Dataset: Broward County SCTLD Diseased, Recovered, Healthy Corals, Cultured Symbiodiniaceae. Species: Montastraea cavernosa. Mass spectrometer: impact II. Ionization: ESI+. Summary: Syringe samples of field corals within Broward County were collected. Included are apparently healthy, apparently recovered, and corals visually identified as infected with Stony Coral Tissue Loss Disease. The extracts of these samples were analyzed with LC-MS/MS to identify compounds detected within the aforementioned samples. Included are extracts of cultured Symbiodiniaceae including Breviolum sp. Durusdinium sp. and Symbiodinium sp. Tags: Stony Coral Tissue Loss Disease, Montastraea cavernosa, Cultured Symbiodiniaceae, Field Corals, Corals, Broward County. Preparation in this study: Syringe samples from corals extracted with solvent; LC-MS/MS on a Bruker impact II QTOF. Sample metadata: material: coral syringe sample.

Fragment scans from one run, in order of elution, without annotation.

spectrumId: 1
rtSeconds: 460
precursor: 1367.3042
peak_list:
- [70.0641, 5]
- [148.0603, 19]
- [259.0919, 23]
- [338.1342, 16]
- [1303.0201, 13]
- [1303.5236, 13]
- [1363.2916, 100]

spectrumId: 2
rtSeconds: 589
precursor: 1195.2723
peak_list:
- [70.0648, 10]
- [86.0959, 13]
- [183.1498, 10]
- [272.1721, 6]
- [340.1870, 7]
- [1190.7686, 4]
- [1195.2710, 100]

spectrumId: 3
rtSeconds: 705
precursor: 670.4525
peak_list:
- [137.0598, 7]
- [231.1753, 3]
- [249.1856, 7]
- [277.1801, 100]
- [295.1908, 38]
- [327.2171, 28]
- [344.2439, 3]
- [349.1989, 6]

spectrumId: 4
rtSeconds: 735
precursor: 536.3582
peak_list:
- [73.0281, 2]
- [86.0962, 4]
- [104.1069, 100]
- [132.1020, 21]
- [536.3581, 49]

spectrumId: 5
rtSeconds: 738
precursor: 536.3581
peak_list:
- [86.0963, 3]
- [104.1069, 100]
- [132.1019, 23]
- [536.3584, 62]

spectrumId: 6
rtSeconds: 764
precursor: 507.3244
peak_list:
- [104.1070, 80]
- [116.1067, 37]
- [184.0740, 13]
- [196.0739, 43]
- [204.0636, 7]
- [213.0699, 15]
- [214.0678, 3]
- [232.0769, 5]
- [240.1002, 8]
- [478.3289, 13]
- [507.3237, 100]

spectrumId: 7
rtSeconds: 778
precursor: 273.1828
peak_list:
- [71.0851, 4]
- [104.1067, 100]
- [164.9807, 7]
- [182.9910, 7]
- [221.0070, 5]

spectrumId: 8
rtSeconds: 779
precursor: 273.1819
peak_list:
- [104.1069, 100]
- [130.5408, 12]
- [149.5486, 22]
- [158.5542, 31]
- [182.9913, 7]
- [221.0059, 5]
- [252.6688, 11]
- [261.6746, 20]
- [270.6791, 26]

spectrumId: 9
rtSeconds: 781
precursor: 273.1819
peak_list:
- [104.1068, 100]
- [164.9793, 7]
- [182.9896, 7]
- [221.0062, 5]

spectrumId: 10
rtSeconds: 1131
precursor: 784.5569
peak_list:
- [82.0645, 3]
- [95.0485, 15]
- [190.1228, 8]
- [393.2970, 100]
- [413.2651, 45]
- [766.5454, 20]

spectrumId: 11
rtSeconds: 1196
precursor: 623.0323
peak_list:
- [105.0695, 100]
- [331.9537, 24]
- [393.9704, 30]
- [455.9885, 27]
- [540.0057, 74]

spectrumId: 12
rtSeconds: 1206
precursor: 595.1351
peak_list:
- [73.0460, 30]
- [207.0324, 28]
- [223.0639, 61]
- [225.0434, 44]
- [281.0518, 89]
- [285.0096, 16]
- [297.0829, 62]
- [299.0620, 100]
- [355.0708, 58]
- [373.0816, 4]

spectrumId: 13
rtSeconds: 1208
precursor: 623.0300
peak_list:
- [95.0488, 76]
- [108.0807, 12]
- [190.1218, 33]
- [280.2628, 21]
- [604.4916, 100]

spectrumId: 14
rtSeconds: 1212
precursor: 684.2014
peak_list:
- [73.0460, 68]
- [147.0656, 43]
- [149.0446, 37]
- [207.0325, 28]
- [221.0845, 57]
- [225.0433, 33]
- [239.0954, 30]
- [266.9991, 23]
- [281.0513, 22]
- [285.0104, 21]
- [299.0620, 19]
- [324.9869, 5]
- [341.0175, 56]
- [355.0699, 38]
- [359.0287, 48]
- [400.9853, 9]
- [418.9943, 4]
- [429.0886, 56]
- [684.2010, 100]

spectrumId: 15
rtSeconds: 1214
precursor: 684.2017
peak_list:
- [73.0460, 70]
- [147.0655, 46]
- [149.0446, 39]
- [207.0323, 29]
- [221.0843, 56]
- [225.0429, 36]
- [239.0950, 27]
- [266.9992, 21]
- [281.0513, 24]
- [285.0096, 18]
- [299.0628, 21]
- [324.9871, 6]
- [341.0179, 61]
- [355.0699, 37]
- [359.0285, 52]
- [400.9856, 10]
- [418.9962, 4]
- [429.0891, 60]
- [684.2022, 100]

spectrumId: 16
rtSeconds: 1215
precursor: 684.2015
peak_list:
- [73.0459, 89]
- [147.0656, 51]
- [149.0445, 42]
- [207.0325, 36]
- [221.0845, 67]
- [225.0432, 36]
- [239.0956, 28]
- [266.9991, 30]
- [281.0511, 29]
- [285.0099, 21]
- [299.0619, 20]
- [324.9867, 7]
- [341.0177, 73]
- [355.0701, 42]
- [359.0289, 55]
- [400.9852, 11]
- [418.9943, 6]
- [429.0885, 55]
- [475.0042, 2]
- [684.2013, 100]

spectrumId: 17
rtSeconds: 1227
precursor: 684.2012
peak_list:
- [73.0460, 100]
- [147.0655, 58]
- [149.0448, 47]
- [167.0555, 7]
- [207.0323, 40]
- [221.0847, 74]
- [225.0431, 39]
- [239.0956, 32]
- [266.9993, 33]
- [281.0513, 35]
- [285.0102, 25]
- [295.1026, 6]
- [299.0621, 21]
- [324.9867, 8]
- [326.9681, 3]
- [341.0184, 89]
- [355.0705, 50]
- [359.0290, 66]
- [400.9857, 14]
- [418.9966, 6]
- [429.0887, 65]
- [684.2027, 100]

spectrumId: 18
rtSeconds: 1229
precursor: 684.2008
peak_list:
- [73.0460, 96]
- [147.0654, 58]
- [149.0447, 42]
- [167.0551, 8]
- [207.0325, 40]
- [221.0845, 70]
- [223.0645, 14]
- [225.0430, 39]
- [239.0951, 34]
- [266.9993, 33]
- [281.0513, 32]
- [285.0101, 25]
- [295.1029, 6]
- [299.0625, 22]
- [324.9866, 7]
- [326.9675, 2]
- [341.0181, 83]
- [355.0708, 48]
- [359.0287, 63]
- [400.9850, 13]
- [418.9961, 6]
- [429.0884, 59]
- [475.0037, 2]
- [684.2024, 100]

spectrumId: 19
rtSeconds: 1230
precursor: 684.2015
peak_list:
- [73.0459, 98]
- [147.0655, 61]
- [149.0447, 48]
- [207.0328, 37]
- [221.0845, 74]
- [225.0433, 41]
- [239.0954, 32]
- [266.9995, 34]
- [281.0512, 31]
- [285.0100, 28]
- [295.1029, 6]
- [299.0622, 21]
- [324.9869, 7]
- [326.9673, 3]
- [341.0182, 83]
- [355.0701, 47]
- [359.0288, 64]
- [400.9852, 12]
- [418.9965, 5]
- [429.0886, 61]
- [475.0033, 2]
- [684.2024, 100]

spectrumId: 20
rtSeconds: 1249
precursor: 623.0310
peak_list:
- [125.9916, 10]
- [186.9636, 6]
- [229.9230, 5]
- [245.9379, 5]
- [267.9421, 7]
- [269.9378, 13]
- [274.9328, 8]
- [287.9486, 8]
- [289.9440, 17]
- [290.9287, 10]
- [309.9518, 7]
- [311.9488, 7]
- [331.9554, 28]
- [333.9510, 9]
- [349.9640, 6]
- [351.9617, 20]
- [353.9570, 10]
- [371.9696, 6]
- [373.9657, 10]
- [393.9722, 50]
- [395.9679, 10]
- [413.9785, 32]
- [415.9742, 25]
- [455.9897, 36]
- [475.9952, 43]
- [477.9913, 56]
- [540.0083, 100]
- [558.0187, 41]

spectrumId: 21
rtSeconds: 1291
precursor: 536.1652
peak_list:
- [73.0459, 13]
- [94.0647, 5]
- [147.0656, 27]
- [149.0447, 22]
- [167.0557, 4]
- [207.0322, 3]
- [221.0841, 8]
- [223.0640, 5]
- [225.0432, 3]
- [239.0951, 4]
- [250.2531, 9]
- [262.2530, 100]
- [281.0514, 56]
- [282.0523, 13]
- [299.0621, 40]
- [326.9662, 9]
- [341.0179, 5]
- [344.9776, 7]
- [359.0289, 4]
- [415.0377, 7]
- [500.4821, 3]
- [503.1077, 12]
- [518.4929, 37]
- [536.1658, 22]

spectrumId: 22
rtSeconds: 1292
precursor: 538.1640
peak_list:
- [73.0460, 28]
- [82.0651, 3]
- [94.0649, 12]
- [95.0849, 4]
- [147.0656, 39]
- [149.0448, 34]
- [167.0555, 8]
- [207.0328, 7]
- [221.0853, 10]
- [223.0644, 5]
- [225.0438, 7]
- [239.0961, 6]
- [250.2530, 7]
- [262.2532, 100]
- [265.0205, 4]
- [281.0513, 77]
- [282.0523, 30]
- [299.0621, 59]
- [326.9666, 9]
- [341.0187, 5]
- [344.9778, 8]
- [359.0297, 4]
- [415.0366, 9]
- [500.4826, 5]
- [503.1075, 18]
- [518.4929, 42]
- [519.4960, 22]
- [521.1378, 7]

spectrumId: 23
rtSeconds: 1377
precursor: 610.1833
peak_list:
- [73.0460, 55]
- [147.0655, 29]
- [149.0449, 25]
- [167.0554, 5]
- [221.0846, 48]
- [239.0953, 24]
- [266.9991, 35]
- [281.0514, 31]
- [285.0103, 29]
- [299.0623, 27]
- [326.9668, 5]
- [344.9769, 4]
- [355.0701, 100]
- [371.1015, 5]
- [400.9857, 12]
- [415.0377, 5]
- [418.9957, 6]
- [577.1266, 6]
- [610.1835, 75]

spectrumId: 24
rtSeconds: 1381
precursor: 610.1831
peak_list:
- [73.0461, 57]
- [74.0469, 4]
- [147.0655, 36]
- [149.0448, 25]
- [167.0552, 3]
- [207.0326, 5]
- [221.0845, 57]
- [222.0853, 11]
- [225.0426, 4]
- [239.0951, 18]
- [266.9995, 52]
- [267.9998, 12]
- [281.0514, 46]
- [282.0521, 11]
- [285.0100, 29]
- [299.0621, 23]
- [326.9662, 9]
- [341.0184, 3]
- [344.9770, 4]
- [355.0698, 100]
- [356.0706, 29]
- [371.1016, 5]
- [373.0826, 2]
- [400.9852, 20]
- [415.0370, 5]
- [418.9962, 6]
- [577.1261, 6]
- [610.1838, 68]

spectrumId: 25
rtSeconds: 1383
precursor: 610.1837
peak_list:
- [73.0462, 51]
- [74.0475, 4]
- [147.0657, 33]
- [149.0450, 22]
- [167.0557, 2]
- [207.0330, 5]
- [221.0848, 53]
- [222.0858, 10]
- [225.0436, 3]
- [239.0954, 15]
- [266.9998, 50]
- [268.0002, 10]
- [281.0517, 44]
- [285.0105, 26]
- [299.0626, 21]
- [326.9669, 8]
- [341.0186, 2]
- [344.9771, 4]
- [355.0703, 100]
- [356.0710, 29]
- [371.1013, 5]
- [400.9855, 19]
- [415.0373, 5]
- [418.9964, 5]
- [489.0560, 2]
- [577.1267, 5]
- [610.1845, 72]

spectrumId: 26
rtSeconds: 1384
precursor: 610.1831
peak_list:
- [73.0461, 54]
- [74.0470, 4]
- [147.0654, 36]
- [149.0447, 24]
- [167.0556, 3]
- [207.0324, 5]
- [221.0845, 55]
- [222.0852, 10]
- [239.0950, 16]
- [266.9993, 52]
- [267.9997, 12]
- [281.0512, 47]
- [282.0518, 11]
- [285.0099, 28]
- [299.0620, 21]
- [326.9659, 8]
- [341.0185, 3]
- [344.9768, 4]
- [355.0699, 100]
- [356.0703, 30]
- [371.1007, 4]
- [400.9845, 20]
- [415.0364, 5]
- [418.9951, 5]
- [489.0558, 2]
- [577.1261, 5]
- [610.1835, 71]

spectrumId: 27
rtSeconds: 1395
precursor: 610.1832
peak_list:
- [73.0460, 97]
- [147.0654, 47]
- [149.0448, 37]
- [167.0562, 7]
- [221.0845, 63]
- [225.0427, 6]
- [239.0951, 33]
- [266.9991, 55]
- [281.0512, 46]
- [285.0096, 48]
- [299.0620, 34]
- [326.9659, 8]
- [341.0190, 2]
- [344.9769, 7]
- [355.0701, 100]
- [371.1006, 4]
- [400.9851, 17]
- [415.0369, 5]
- [418.9951, 8]
- [577.1248, 5]
- [610.1829, 67]

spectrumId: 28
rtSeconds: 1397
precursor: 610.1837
peak_list:
- [73.0461, 93]
- [147.0656, 43]
- [149.0449, 38]
- [167.0556, 7]
- [221.0846, 63]
- [239.0957, 32]
- [266.9996, 51]
- [281.0515, 43]
- [285.0102, 46]
- [299.0623, 35]
- [326.9667, 7]
- [344.9782, 6]
- [355.0708, 100]
- [371.1029, 4]
- [400.9849, 15]
- [415.0377, 4]
- [418.9967, 8]
- [577.1255, 5]
- [610.1846, 66]

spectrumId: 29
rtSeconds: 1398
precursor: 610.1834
peak_list:
- [73.0462, 99]
- [147.0657, 43]
- [149.0453, 41]
- [167.0557, 8]
- [221.0851, 59]
- [239.0958, 37]
- [267.0001, 55]
- [281.0520, 48]
- [285.0106, 45]
- [299.0626, 38]
- [326.9672, 8]
- [344.9776, 8]
- [355.0704, 100]
- [371.1026, 5]
- [400.9861, 16]
- [415.0379, 6]
- [418.9972, 8]
- [577.1243, 5]
- [610.1843, 65]
